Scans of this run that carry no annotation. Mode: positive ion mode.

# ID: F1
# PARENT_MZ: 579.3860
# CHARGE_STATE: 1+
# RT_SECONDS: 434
idx	Mass	Int. %
1	215.1583	22
2	255.2142	11
3	273.2031	14
4	485.4480	14
5	502.7634	16
6	503.4752	100
7	519.4515	11
8	521.3822	73
9	547.5115	22
10	561.5722	25

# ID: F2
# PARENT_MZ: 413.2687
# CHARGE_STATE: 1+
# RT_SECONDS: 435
idx	Mass	Int. %
1	313.0125	20
2	326.3157	43
3	349.3870	11
4	353.3461	15
5	355.3676	11
6	367.3936	15
7	368.3341	100
8	394.3870	32
9	395.3868	61
10	396.2599	30

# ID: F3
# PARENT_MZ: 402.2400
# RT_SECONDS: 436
idx	Mass	Int. %
1	266.2480	9
2	300.3117	9
3	327.3769	7
4	328.3854	7
5	339.3951	34
6	356.4084	31
7	357.4012	77
8	367.4036	10
9	384.3961	68
10	385.3370	100

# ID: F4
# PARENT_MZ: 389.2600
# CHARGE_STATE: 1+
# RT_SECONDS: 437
idx	Mass	Int. %
1	105.0991	60
2	106.1377	38
3	282.2672	20
4	283.2213	40
5	326.3573	21
6	330.4062	16
7	333.3438	100
8	344.3899	14
9	371.4236	77
10	372.4159	21

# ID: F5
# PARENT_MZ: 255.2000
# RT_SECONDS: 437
idx	Mass	Int. %
1	113.0410	5
2	154.1281	15
3	191.1818	6
4	195.1887	21
5	209.2331	5
6	219.2209	10
7	227.1319	3
8	237.2309	100
9	238.1420	4

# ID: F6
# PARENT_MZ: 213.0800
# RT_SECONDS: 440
idx	Mass	Int. %
1	138.1815	8
2	155.2032	5
3	167.0919	58
4	177.1508	5
5	185.1129	100
6	185.9352	7
7	195.2394	51

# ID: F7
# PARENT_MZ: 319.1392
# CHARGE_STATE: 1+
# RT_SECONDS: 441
idx	Mass	Int. %
1	164.2108	29
2	214.2251	5
3	226.0416	4
4	273.2090	7
5	274.2440	21
6	277.2419	8
7	284.2577	14
8	301.3084	17
9	302.3171	100
10	303.2307	15

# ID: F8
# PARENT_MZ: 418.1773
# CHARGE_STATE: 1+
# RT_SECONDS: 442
idx	Mass	Int. %
1	334.3270	14
2	355.3644	45
3	372.3846	74
4	373.3626	100
5	374.1768	14
6	383.3854	23
7	387.4186	46
8	400.3883	93
9	401.3508	71
10	409.9742	15

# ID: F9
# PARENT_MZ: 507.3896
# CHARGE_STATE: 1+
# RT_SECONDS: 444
idx	Mass	Int. %
1	376.4629	28
2	408.4602	3
3	443.8635	12
4	444.4990	100
5	462.4443	39
6	489.4796	5

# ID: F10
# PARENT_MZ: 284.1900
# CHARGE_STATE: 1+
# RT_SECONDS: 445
idx	Mass	Int. %
1	123.1390	6
2	140.0893	24
3	209.2146	50
4	210.2656	16
5	224.2370	8
6	228.2361	5
7	239.2863	7
8	266.3099	100
9	267.2856	80
10	268.1543	5

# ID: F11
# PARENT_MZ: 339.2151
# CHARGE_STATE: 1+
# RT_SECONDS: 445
idx	Mass	Int. %
1	163.0725	25
2	233.1506	4
3	239.1247	3
4	245.1505	5
5	263.1613	100
6	293.1720	5
7	309.2032	5
8	339.2141	19

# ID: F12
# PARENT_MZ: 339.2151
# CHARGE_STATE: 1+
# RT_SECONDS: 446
idx	Mass	Int. %
1	251.2822	4
2	263.2281	100
3	263.8975	10
4	279.3123	4
5	281.3122	4
6	293.3064	9
7	303.3260	9
8	307.2822	6
9	309.3048	13
10	321.3248	37

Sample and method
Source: Homo sapiens
Acquired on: LTQ Orbitrap Velos
Sample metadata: method: lipidomics LC-MS/MS positive mode, HSS T3 column, LTQ Orbitrap Velos; time: 12 h; treatment: mock infection; material: primary human airway epithelial cells
Dataset: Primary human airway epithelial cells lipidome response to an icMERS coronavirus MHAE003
